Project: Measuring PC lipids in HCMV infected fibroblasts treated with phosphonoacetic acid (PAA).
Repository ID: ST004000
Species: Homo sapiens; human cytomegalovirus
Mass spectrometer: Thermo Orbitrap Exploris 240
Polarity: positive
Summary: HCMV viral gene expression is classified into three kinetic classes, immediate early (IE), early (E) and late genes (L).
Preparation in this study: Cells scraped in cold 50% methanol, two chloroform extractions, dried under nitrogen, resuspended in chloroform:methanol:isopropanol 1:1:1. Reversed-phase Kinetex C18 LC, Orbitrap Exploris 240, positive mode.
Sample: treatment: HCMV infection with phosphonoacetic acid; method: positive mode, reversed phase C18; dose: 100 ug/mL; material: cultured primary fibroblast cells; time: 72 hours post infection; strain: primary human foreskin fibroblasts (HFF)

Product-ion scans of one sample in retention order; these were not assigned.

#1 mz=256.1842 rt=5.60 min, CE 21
194.0091  7.1
256.1842  100.0

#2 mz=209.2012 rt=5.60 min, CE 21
135.0804  0.7
149.0233  15.6
150.0268  0.5
167.0336  2.2
209.2012  100.0

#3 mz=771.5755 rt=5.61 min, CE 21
301.1411  3.4
381.2974  4.5
413.2661  100.0
414.2691  3.0

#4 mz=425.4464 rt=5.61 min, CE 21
81.0936  10.6
99.9837  10.1
111.9812  11.7
146.8266  11.6
158.9640  20.7
160.2105  11.2
188.0447  10.4
365.1925  9.6
407.2939  100.0

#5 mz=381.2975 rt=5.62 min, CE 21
381.2973  100.0

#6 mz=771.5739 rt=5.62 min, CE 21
89.0596  2.2
301.1405  3.5
302.1458  2.4
365.3595  2.1
381.2992  3.1
382.3007  3.1
413.2660  81.3
414.2693  100.0

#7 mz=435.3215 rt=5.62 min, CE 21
92.9180  5.2
194.1258  5.8
205.2520  6.6
435.3251  100.0

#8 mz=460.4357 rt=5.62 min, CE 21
50.9440  83.5
116.1509  84.2
153.8159  98.9
366.4167  100.0

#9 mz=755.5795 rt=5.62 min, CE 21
130.1267  5.2
162.9574  5.9
184.8389  5.7
216.2064  6.4
323.2261  20.5
341.2350  7.8
361.0951  6.5
365.3029  18.0
413.2328  10.0
413.2661  100.0
413.2980  10.2
415.2731  15.2
458.8602  5.3
473.3152  5.5
474.3905  5.6
681.5357  7.4
683.0096  6.1
755.5684  32.6

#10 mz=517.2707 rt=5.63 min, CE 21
97.0260  4.6
158.9641  15.4
238.8723  2.1
373.1992  2.2
381.2663  4.8
381.2975  100.0
415.2283  3.1
444.8340  2.8
466.0602  2.2

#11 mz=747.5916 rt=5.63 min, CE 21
407.2944  1.0
481.3301  0.6
747.5916  100.0

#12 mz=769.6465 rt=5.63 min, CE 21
99.9255  0.8
275.7493  0.9
329.2441  1.2
338.1902  1.1
341.3046  1.5
352.3447  0.8
463.3199  1.9
635.1136  0.8
644.4374  0.8
769.6499  100.0

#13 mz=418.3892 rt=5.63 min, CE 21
55.0700  83.3
60.0809  82.5
83.8757  100.0
196.7843  76.1
212.1812  87.9
385.8325  81.8

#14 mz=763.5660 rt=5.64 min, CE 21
633.5017  0.7
763.5661  100.0

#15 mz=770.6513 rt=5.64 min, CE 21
301.1414  4.1
338.1905  7.1
341.3052  6.6
381.2982  3.1
413.2662  100.0
696.4987  3.9
752.5219  3.9
770.6540  56.1

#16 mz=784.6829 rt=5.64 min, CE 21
184.0736  3.4
393.2964  1.7
394.3004  2.4
399.2953  2.2
413.2673  1.6
665.5618  2.3
668.0497  1.4
711.4589  1.7
755.5359  1.7
784.6829  100.0

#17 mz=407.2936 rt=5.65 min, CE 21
64.9663  1.0
65.9330  1.1
86.8876  0.8
344.1130  1.0
361.3265  3.6
407.2942  100.0

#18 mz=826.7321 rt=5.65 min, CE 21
102.1277  100.0
125.0145  2.3
125.1284  2.5
170.1538  2.4
177.1428  2.3
184.0739  3.8
188.2002  2.5
484.2886  2.2
533.9442  2.8
559.0256  2.6
799.6899  2.8
826.7299  74.4

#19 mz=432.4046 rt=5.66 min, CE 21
75.0164  98.6
90.8700  67.2
98.9843  100.0
233.9338  64.7
273.7178  71.2
340.7505  61.3

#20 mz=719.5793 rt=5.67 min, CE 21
184.0735  3.3
381.2984  0.6
646.4545  0.6
719.5789  100.0

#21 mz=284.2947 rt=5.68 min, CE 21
203.0850  0.8
284.2946  100.0

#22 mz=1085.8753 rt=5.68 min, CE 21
468.1877  0.5
759.9877  0.5
1085.8748  100.0

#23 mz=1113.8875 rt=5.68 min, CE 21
116.1144  1.2
141.9473  1.1
200.9087  1.1
386.2804  1.2
498.6552  1.2
542.9998  1.2
963.9562  1.3
1001.2839  1.3
1113.8883  100.0

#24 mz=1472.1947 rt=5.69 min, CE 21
254.7298  17.5
342.9268  18.8
433.2890  18.5
747.5923  100.0

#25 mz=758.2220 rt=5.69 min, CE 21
149.0448  7.7
167.0553  4.2
184.0734  11.0
203.8749  2.1
216.0020  2.4
221.0844  6.4
225.0428  2.5
239.0946  5.8
275.7713  2.2
281.0511  10.8
287.0217  2.8
299.0620  22.3
329.9263  2.6
341.0172  6.7
355.0697  11.6
359.0285  8.7
415.0373  10.5
429.0884  10.7
503.1072  9.7
512.2617  2.6
612.5189  2.3
758.2214  100.0

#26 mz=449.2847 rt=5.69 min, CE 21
60.0808  100.0
149.0232  5.0
167.0340  2.7
381.2961  7.2
391.2842  5.9

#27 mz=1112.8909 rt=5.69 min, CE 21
357.9918  7.0
683.0790  6.7
919.9045  6.9
1112.8918  100.0

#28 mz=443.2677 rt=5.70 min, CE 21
55.9566  7.2
87.9753  6.9
106.8567  9.4
112.0937  7.3
132.0341  7.2
323.2262  73.4
327.0367  8.0
341.2360  61.1
397.2642  13.1
443.2684  100.0

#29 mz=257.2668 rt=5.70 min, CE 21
108.0450  0.5
111.0741  0.5
195.0127  1.0
196.0054  0.9
203.0857  3.0
224.2185  0.5
257.2670  100.0

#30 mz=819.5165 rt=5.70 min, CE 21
98.1365  38.3
112.9501  33.5
264.2763  55.8
264.8968  41.6
275.0596  43.9
293.6992  37.8
355.0434  42.2
356.7896  35.9
413.2661  100.0
414.2702  42.2
572.8376  40.0
668.0103  39.3
692.6691  35.1
733.6586  40.8

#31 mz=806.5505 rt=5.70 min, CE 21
134.1430  2.7
184.0735  8.5
185.9681  3.0
203.0970  4.4
244.3070  3.5
301.1427  5.8
302.1454  5.5
413.2667  38.9
414.2696  100.0
415.2724  95.7
416.2757  33.3
436.2614  3.2
500.7551  3.0
562.6681  3.4
582.1035  3.6
605.5721  3.6
806.5526  13.2

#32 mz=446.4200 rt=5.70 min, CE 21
53.0840  16.9
79.9957  16.6
203.0853  100.0
360.0297  25.5
414.2690  30.5
430.0898  28.7

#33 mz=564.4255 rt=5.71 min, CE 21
66.0946  81.8
197.8634  77.6
246.8743  83.8
480.6616  81.8
546.4243  100.0

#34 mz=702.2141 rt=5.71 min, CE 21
86.1092  14.3
89.0598  17.9
158.9639  19.2
184.0736  37.1
223.0638  52.4
281.0512  19.7
285.0110  15.8
299.0615  30.2
341.0173  17.3
342.0164  18.6
355.0697  85.5
356.0703  100.0
359.0293  28.3
371.1017  82.3
372.1023  74.7
429.0887  37.8
430.0900  56.9
445.1193  31.7
446.1211  50.0
526.6909  18.7
668.1757  32.4

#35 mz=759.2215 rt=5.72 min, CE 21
103.0994  3.4
149.0446  4.8
159.0409  3.8
184.0732  18.8
221.0849  4.9
225.0429  7.7
239.0950  6.3
281.0512  13.3
282.0522  6.4
299.0611  21.6
300.0619  11.4
309.8364  3.5
341.0183  5.9
355.0701  9.7
355.7069  3.7
356.0709  8.6
359.0273  7.6
360.0296  4.6
415.0378  4.0
416.0378  8.6
429.0881  4.6
430.0898  7.3
432.7929  3.8
503.1075  6.8
504.1068  6.5
509.9709  3.3
737.0579  3.5
759.2223  100.0

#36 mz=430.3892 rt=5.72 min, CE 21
60.0808  89.3
82.1094  10.0
132.8947  10.7
139.9454  8.8
158.9640  100.0
174.0740  9.8
289.6954  10.7
301.1622  11.0
301.8257  9.9
311.2939  12.9
360.0274  12.6
430.3875  47.0

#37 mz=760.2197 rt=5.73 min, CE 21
105.0705  4.0
132.0488  4.7
149.0453  8.6
184.0735  63.9
221.0838  6.7
229.9506  5.6
239.0957  4.9
281.0513  8.9
299.0619  17.7
300.0633  7.3
301.0587  9.9
355.0706  7.1
360.0281  4.6
361.0252  5.1
367.0041  4.9
394.6960  5.0
429.0898  6.0
505.1060  13.3
602.9217  4.8
760.2202  100.0

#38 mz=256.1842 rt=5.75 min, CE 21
88.0757  2.1
194.0094  6.3
256.1842  100.0

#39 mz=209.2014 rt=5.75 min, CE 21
127.1230  0.6
149.0233  26.5
150.0269  0.7
167.0339  4.6
209.2011  100.0

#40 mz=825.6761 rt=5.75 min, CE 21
108.8642  11.5
117.0911  57.8
160.8369  11.4
175.1329  46.8
233.1751  14.1
306.6784  11.6
322.8624  11.9
413.2657  14.9
477.1549  13.3
541.3951  100.0
808.6525  60.0
825.6796  44.6

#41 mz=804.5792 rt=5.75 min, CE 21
301.1410  4.3
302.1431  2.1
413.2661  100.0
414.2695  97.7
415.2728  2.2

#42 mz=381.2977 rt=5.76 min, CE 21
203.0853  1.2
381.2975  100.0

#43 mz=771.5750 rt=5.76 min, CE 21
81.9905  2.1
111.9740  2.1
141.8760  2.1
184.0739  6.0
232.8621  2.0
301.1408  3.7
381.2976  3.5
397.7735  2.1
413.2660  100.0
414.2696  3.3
420.8149  2.1

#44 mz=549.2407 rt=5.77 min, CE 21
60.9837  26.3
74.9454  22.5
74.9692  24.6
109.9180  26.7
118.0017  22.0
133.0860  25.0
164.0269  25.1
202.0664  49.9
206.8919  24.1
230.9652  29.4
413.2664  100.0

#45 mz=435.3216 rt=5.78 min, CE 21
54.9216  22.0
76.9848  21.0
84.1037  22.5
231.9282  22.8
241.1156  24.3
435.3246  100.0

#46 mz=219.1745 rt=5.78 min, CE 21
67.0294  1.8
177.0905  2.2
219.1743  100.0

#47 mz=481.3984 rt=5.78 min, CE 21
72.0889  27.1
88.1120  100.0
89.1155  50.4
147.9827  26.8
188.1196  25.1
241.1450  29.2
413.2662  30.3

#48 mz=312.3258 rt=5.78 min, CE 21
64.9970  1.2
107.8851  1.2
107.9671  1.1
113.9809  1.2
127.9108  1.1
172.0163  1.3
231.0229  1.1
312.3260  100.0

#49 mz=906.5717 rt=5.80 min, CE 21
98.8635  2.2
149.0590  2.6
218.9557  2.4
219.1742  8.2
225.0436  4.2
228.8065  2.7
355.0700  6.3
357.3883  2.3
359.0297  2.9
413.2691  3.1
429.0888  4.5
443.1693  44.5
444.8340  2.7
499.2310  13.7
555.2940  14.7
563.2280  10.3
591.2206  13.4
609.2312  31.9
611.3598  6.0
619.2901  3.9
647.2870  5.3
665.2993  3.8
712.8376  2.9
731.4107  2.8
745.4094  2.8
906.5720  100.0

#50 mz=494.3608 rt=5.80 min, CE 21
85.1013  4.6
86.1048  2.9
102.1277  100.0
103.1310  36.9
104.1345  4.3
322.3473  7.3
340.3574  3.0
476.3517  5.2
494.3606  27.1

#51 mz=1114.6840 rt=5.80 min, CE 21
237.1118  52.4
250.9675  7.0
280.0984  8.9
293.1748  68.4
491.2027  7.8
819.4680  17.9
1097.6587  31.7
1114.6847  100.0
